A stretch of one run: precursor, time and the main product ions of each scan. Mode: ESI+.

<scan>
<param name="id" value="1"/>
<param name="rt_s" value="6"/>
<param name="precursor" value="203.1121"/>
<mz>82.9991 101.0099 101.0222 101.9516 125.0475 128.9522 143.0114 143.0227 143.0544 203.1113</mz>
<h>100 78 18 15 23 47 16 22 98 66</h>
</scan>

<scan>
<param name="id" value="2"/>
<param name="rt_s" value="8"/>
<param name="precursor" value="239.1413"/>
<mz>84.0782 105.0297 110.0182 127.0447 128.0283 155.0370 163.0683 170.0735 197.0844 197.1325</mz>
<h>27 24 24 45 23 32 54 42 100 29</h>
</scan>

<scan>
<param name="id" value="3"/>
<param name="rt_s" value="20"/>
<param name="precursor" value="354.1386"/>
<mz>59.0490 131.0280 189.0670 247.1067 265.1159 317.0418 337.0987</mz>
<h>7 100 10 35 4 4 11</h>
</scan>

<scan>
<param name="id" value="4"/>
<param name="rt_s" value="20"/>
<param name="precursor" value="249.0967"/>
<mz>110.0554 115.0328 138.9953 152.0627 157.0036 157.0433 185.0389 203.0429 232.0183 249.0998</mz>
<h>18 11 35 58 18 54 19 14 100 22</h>
</scan>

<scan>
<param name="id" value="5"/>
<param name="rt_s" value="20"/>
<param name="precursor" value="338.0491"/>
<mz>71.0378 88.0646 124.0423 177.0424 179.0394 230.0487 232.0432 285.0444 303.0688 338.0469</mz>
<h>25 16 6 95 100 11 11 22 9 8</h>
</scan>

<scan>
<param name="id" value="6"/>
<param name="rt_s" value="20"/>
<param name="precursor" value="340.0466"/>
<mz>71.0394 73.0358 88.0651 90.0608 177.0427 179.0394 181.0361 232.0441 285.0513 287.0411</mz>
<h>12 8 16 10 35 100 36 8 7 11</h>
</scan>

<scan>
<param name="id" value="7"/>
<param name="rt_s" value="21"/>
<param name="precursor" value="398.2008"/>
<mz>115.0405 131.0337 231.1235 247.1111 320.1281 338.1427 344.7262 345.0847 354.1846 362.1072</mz>
<h>81 59 61 45 54 98 100 53 54 66</h>
</scan>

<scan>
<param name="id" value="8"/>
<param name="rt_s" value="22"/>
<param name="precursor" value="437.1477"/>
<mz>114.8936 116.8910 180.0797 190.0648 207.0910 235.0953 272.8271 294.8737 296.8733 354.8831</mz>
<h>63 20 21 25 100 82 31 37 21 23</h>
</scan>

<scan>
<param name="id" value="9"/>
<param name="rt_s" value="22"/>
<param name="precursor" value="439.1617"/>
<mz>120.9662 190.0619 202.9674 207.0942 235.0974 269.0551 341.0368 375.1436 403.1473 421.1539</mz>
<h>21 21 30 97 51 100 63 21 40 26</h>
</scan>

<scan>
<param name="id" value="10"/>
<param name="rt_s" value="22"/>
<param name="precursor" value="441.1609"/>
<mz>96.9219 112.8962 136.9402 202.9693 218.9425 260.9294 276.9017 284.9746 300.9480 358.9053</mz>
<h>3 68 12 3 4 11 100 5 9 3</h>
</scan>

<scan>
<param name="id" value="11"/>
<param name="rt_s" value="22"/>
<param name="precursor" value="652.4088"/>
<mz>112.8966 136.9394 218.9425 292.8744 316.9191 456.8838 472.8515 554.8538 635.3819 652.4028</mz>
<h>22 23 20 100 27 41 56 98 19 40</h>
</scan>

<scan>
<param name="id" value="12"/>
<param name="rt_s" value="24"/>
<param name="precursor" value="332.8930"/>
<mz>136.9402 234.9170 332.8943</mz>
<h>100 77 31</h>
</scan>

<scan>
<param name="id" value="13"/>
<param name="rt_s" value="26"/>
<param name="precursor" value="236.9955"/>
<mz>136.9400 138.9380 176.8707 236.9940</mz>
<h>50 100 7 53</h>
</scan>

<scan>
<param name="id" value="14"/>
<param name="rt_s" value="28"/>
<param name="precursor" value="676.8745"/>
<mz>176.8736 333.1579 425.1334 426.1521 427.1287 614.7452 676.8648</mz>
<h>6 11 100 12 7 6 17</h>
</scan>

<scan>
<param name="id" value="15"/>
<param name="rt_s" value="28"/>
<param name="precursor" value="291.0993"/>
<mz>84.0822 147.0849 157.0814 186.9892 209.1024 247.0367 255.1583 273.1551 291.0999</mz>
<h>1 1 3 2 1 4 1 4 100</h>
</scan>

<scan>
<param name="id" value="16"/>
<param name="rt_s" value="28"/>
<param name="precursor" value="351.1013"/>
<mz>112.9001 186.9988 197.1216 252.9245 269.0002 269.1305 291.0952 333.1842 334.2227 351.0988</mz>
<h>2 2 4 6 3 2 2 3 2 100</h>
</scan>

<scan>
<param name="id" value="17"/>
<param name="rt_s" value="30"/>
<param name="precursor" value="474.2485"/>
<mz>59.0629 70.0666 88.0771 88.1136 105.0704 119.0874 267.1228 387.1787 415.2128</mz>
<h>21 3 95 100 8 5 4 31 8</h>
</scan>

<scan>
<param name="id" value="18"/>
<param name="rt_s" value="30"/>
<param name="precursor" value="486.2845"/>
<mz>55.0568 83.0868 100.1130 105.0703 121.0651 267.1230 387.1802 486.2836</mz>
<h>2 6 55 4 2 2 16 100</h>
</scan>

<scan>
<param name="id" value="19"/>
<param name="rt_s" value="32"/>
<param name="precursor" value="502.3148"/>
<mz>70.0667 88.0769 88.1132 119.0858 135.0801 281.1385 415.2119</mz>
<h>4 99 83 51 10 8 100</h>
</scan>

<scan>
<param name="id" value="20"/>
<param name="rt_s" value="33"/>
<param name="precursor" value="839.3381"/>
<mz>425.1358 453.1664 839.3388</mz>
<h>30 100 13</h>
</scan>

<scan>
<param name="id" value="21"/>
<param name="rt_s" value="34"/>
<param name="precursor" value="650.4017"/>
<mz>119.0856 219.1739 415.2112 432.2431 437.1907 650.4034</mz>
<h>5 63 17 5 3 100</h>
</scan>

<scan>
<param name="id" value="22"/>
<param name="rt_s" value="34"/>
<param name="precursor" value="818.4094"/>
<mz>119.0859 135.0803 281.1380 387.1811 404.2075 415.2124 432.2385 818.4113</mz>
<h>11 3 6 27 15 100 48 25</h>
</scan>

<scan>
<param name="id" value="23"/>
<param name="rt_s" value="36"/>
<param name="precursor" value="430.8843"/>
<mz>119.0820 133.0642 151.0732 243.1014 279.1259 297.1330 413.1777 414.1810 414.2112 415.2102</mz>
<h>16 100 8 8 39 89 7 10 7 41</h>
</scan>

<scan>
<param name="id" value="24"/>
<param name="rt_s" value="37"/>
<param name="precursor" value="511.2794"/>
<mz>96.9193 97.0774 437.1910 453.1680 511.2793</mz>
<h>3 56 16 100 93</h>
</scan>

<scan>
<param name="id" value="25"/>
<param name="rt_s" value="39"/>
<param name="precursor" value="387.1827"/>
<mz>105.0706 121.0647 175.0151 231.0792 267.1228 275.0684 331.1292 369.2015</mz>
<h>47 7 37 6 4 10 100 3</h>
</scan>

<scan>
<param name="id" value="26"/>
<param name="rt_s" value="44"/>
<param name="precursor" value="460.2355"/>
<mz>107.0861 119.0857 135.0802 281.1376 295.1164 415.2106 443.2039</mz>
<h>4 81 26 15 3 100 10</h>
</scan>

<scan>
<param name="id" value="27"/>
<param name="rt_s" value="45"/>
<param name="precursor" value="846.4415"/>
<mz>119.0856 135.0806 281.1383 397.2004 415.2097 432.2363 846.4385</mz>
<h>11 4 10 3 100 28 11</h>
</scan>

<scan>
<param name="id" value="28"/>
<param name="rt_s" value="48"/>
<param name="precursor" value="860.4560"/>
<mz>119.0866 133.0998 281.1413 295.1573 415.2135 429.2273 432.2421 446.2528</mz>
<h>8 6 3 3 15 100 7 51</h>
</scan>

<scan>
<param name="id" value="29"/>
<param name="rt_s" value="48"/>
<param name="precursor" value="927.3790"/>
<mz>453.1593 513.1221 513.1787 867.3591 927.3808</mz>
<h>24 4 100 62 71</h>
</scan>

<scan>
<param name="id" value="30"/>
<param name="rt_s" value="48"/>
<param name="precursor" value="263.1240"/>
<mz>82.9964 101.0099 101.9720 119.0872 133.0669 143.0185 143.0560 203.0698 203.1115 263.1262</mz>
<h>16 27 11 16 37 27 30 11 18 100</h>
</scan>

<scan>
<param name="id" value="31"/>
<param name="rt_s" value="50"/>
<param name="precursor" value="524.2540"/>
<mz>331.1296 377.0883 387.1914 395.1001 433.1532 451.1634 507.2241 524.2559</mz>
<h>12 6 8 19 8 100 6 19</h>
</scan>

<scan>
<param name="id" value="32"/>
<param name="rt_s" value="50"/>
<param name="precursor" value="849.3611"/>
<mz>119.0854 415.2096 416.2137 417.2165 418.2202 433.2436 434.2463 435.1625 437.1922 453.1674</mz>
<h>4 13 23 23 10 6 6 100 54 7</h>
</scan>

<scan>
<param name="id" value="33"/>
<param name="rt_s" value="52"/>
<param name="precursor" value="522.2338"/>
<mz>260.9918 337.0218 393.0856 449.1480 505.2137 522.2375</mz>
<h>6 11 41 100 9 18</h>
</scan>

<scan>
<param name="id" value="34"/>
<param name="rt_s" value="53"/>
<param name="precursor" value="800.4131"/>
<mz>119.0854 281.1382 304.2974 313.1211 369.1804 386.2072 399.2012 415.2106 432.2372 800.4205</mz>
<h>12 8 8 12 52 27 10 100 29 35</h>
</scan>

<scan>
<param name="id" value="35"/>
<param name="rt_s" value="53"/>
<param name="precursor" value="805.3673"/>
<mz>391.1893 421.2113 437.1919 805.3770</mz>
<h>23 7 100 39</h>
</scan>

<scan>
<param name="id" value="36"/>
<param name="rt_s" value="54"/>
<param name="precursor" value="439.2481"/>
<mz>111.0429 119.0857 133.0635 261.1125 305.1664 319.1526 385.3125 403.3169 421.3508 439.2476</mz>
<h>8 100 18 62 10 8 8 8 10 93</h>
</scan>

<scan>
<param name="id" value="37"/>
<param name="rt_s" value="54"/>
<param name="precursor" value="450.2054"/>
<mz>119.0852 135.0820 299.1098 338.0229 349.1003 394.0874 405.1599 432.3551 433.1764</mz>
<h>35 5 4 10 13 21 12 5 100</h>
</scan>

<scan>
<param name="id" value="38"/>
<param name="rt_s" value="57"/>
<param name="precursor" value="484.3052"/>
<mz>88.1132 100.1126 133.0648 251.1267 403.3549 413.3419 431.3498 449.3624 467.3716 484.3044</mz>
<h>10 29 7 10 4 4 7 5 7 100</h>
</scan>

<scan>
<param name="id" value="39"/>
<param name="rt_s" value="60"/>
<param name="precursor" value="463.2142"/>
<mz>59.0626 135.0755 227.0239 342.0204 403.2194 418.2205 422.1810 430.0771 433.1877 445.3276</mz>
<h>47 18 28 50 50 100 48 26 82 19</h>
</scan>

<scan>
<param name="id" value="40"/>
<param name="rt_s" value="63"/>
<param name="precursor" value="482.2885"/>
<mz>100.1131 184.0757 283.1762 401.3514 411.3257 422.2107 429.3329 447.3445 465.3560 482.2912</mz>
<h>28 6 6 6 13 7 20 34 22 100</h>
</scan>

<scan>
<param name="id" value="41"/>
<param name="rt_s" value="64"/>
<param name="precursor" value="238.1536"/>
<mz>84.0824 137.0341 154.0637 154.0957 179.0805 196.1126 196.1412 196.9172 221.1495 238.1512</mz>
<h>22 17 15 12 14 26 77 38 25 100</h>
</scan>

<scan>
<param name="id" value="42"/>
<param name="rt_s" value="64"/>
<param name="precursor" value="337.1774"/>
<mz>59.0619 133.0638 144.0936 145.0946 157.0979 159.1160 238.1532 251.1754 295.2204 337.1815</mz>
<h>100 63 10 9 17 22 10 13 10 65</h>
</scan>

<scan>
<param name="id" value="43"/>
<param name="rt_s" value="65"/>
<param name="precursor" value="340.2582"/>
<mz>74.0976 100.1156 211.1029 227.0467 283.1117 284.1075 305.2459 340.2628</mz>
<h>100 5 4 8 4 12 4 97</h>
</scan>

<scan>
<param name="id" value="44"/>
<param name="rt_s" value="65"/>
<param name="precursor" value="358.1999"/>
<mz>149.0194 173.1329 229.0486 256.9649 285.1303 313.1453 341.0915 341.1573 341.1806 358.1997</mz>
<h>6 12 9 44 4 13 100 4 4 36</h>
</scan>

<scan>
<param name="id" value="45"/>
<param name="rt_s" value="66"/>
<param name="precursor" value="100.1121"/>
<mz>53.0424 55.0574 83.0871 100.1139</mz>
<h>4 100 78 74</h>
</scan>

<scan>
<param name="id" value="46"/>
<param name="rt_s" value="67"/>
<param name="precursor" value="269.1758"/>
<mz>80.9743 98.9843 100.9885 123.1124 155.0464 156.0520 157.0506 213.1115 252.2266 269.1765</mz>
<h>12 100 94 10 10 12 21 24 9 72</h>
</scan>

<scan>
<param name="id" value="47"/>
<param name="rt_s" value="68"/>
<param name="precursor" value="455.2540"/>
<mz>59.0632 100.1120 437.3595 455.2533</mz>
<h>55 2 2 100</h>
</scan>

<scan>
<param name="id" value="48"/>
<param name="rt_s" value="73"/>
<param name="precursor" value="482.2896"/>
<mz>100.1135 104.1082 125.0013 184.0734 249.1099 405.2401 429.3356 447.3440 464.3122 465.3562</mz>
<h>30 21 7 100 11 5 8 18 24 13</h>
</scan>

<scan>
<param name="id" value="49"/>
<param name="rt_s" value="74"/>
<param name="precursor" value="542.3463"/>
<mz>100.1130 104.1075 133.0648 146.9811 231.1012 249.1112 309.1698 337.2706 483.2461 525.1788</mz>
<h>42 9 18 7 15 42 14 9 100 11</h>
</scan>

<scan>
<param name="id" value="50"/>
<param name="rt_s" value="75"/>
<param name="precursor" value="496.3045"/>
<mz>83.0877 100.1132 119.0854 184.0683 263.1302 397.1975 496.3041</mz>
<h>3 44 4 1 4 21 100</h>
</scan>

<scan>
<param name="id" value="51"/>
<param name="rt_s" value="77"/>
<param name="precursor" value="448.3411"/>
<mz>223.0518 279.1122 319.0489 335.1744 375.1121 431.1743 448.3409</mz>
<h>8 6 5 4 15 100 18</h>
</scan>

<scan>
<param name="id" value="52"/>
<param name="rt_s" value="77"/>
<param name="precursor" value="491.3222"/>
<mz>184.0725 223.0499 271.2033 319.0484 375.1103 377.2616 431.1756 433.1211 473.3611 491.3217</mz>
<h>7 5 4 5 15 3 33 3 4 100</h>
</scan>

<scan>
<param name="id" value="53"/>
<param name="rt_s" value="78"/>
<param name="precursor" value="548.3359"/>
<mz>184.0727 475.1237 487.2122 505.2318 531.1881 548.3309</mz>
<h>44 2 1 7 4 100</h>
</scan>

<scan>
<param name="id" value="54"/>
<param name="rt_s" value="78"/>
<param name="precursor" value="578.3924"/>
<mz>184.0728 451.1631 502.3295 520.3397 561.2750 578.3936</mz>
<h>14 4 6 100 4 13</h>
</scan>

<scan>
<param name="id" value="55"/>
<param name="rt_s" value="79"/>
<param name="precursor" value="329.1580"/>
<mz>98.9846 129.0174 157.0102 174.9886 185.0780 213.0750 250.9986 252.9999 268.2738 270.1468</mz>
<h>100 22 12 37 15 11 28 28 15 12</h>
</scan>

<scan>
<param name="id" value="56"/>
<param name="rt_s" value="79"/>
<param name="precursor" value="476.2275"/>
<mz>74.0980 279.1111 375.1142 419.0812 431.1756 435.1184</mz>
<h>10 4 5 15 100 35</h>
</scan>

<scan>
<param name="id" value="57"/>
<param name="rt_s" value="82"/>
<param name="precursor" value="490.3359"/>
<mz>59.0640 88.0766 88.1130</mz>
<h>3 19 100</h>
</scan>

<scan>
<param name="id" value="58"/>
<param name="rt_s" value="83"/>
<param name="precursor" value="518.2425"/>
<mz>88.0792 88.1122 146.9822 313.2741 335.2501 431.1874 455.1812 459.2486 483.3214 518.2477</mz>
<h>12 12 25 36 6 9 6 100 4 41</h>
</scan>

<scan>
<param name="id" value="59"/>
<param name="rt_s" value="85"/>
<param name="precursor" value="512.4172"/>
<mz>100.1137 133.0862 177.1122 283.1757 327.1982 441.3663 459.3846 477.3979 495.3956 512.4123</mz>
<h>3 9 5 3 32 3 7 11 20 100</h>
</scan>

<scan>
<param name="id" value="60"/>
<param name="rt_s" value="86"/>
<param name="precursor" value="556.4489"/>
<mz>133.0851 177.1111 371.2261 379.2863 391.3592 415.2843 503.4052 521.4186 539.4288 556.4415</mz>
<h>8 5 32 3 4 4 12 45 18 100</h>
</scan>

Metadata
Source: Homo sapiens
Run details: material: plasma; treatment: peak exercise; method: reversed-phase LC-MS, positive mode, QTOF; clinical group: scleroderma, high risk, normal pulmonary pressures
Project: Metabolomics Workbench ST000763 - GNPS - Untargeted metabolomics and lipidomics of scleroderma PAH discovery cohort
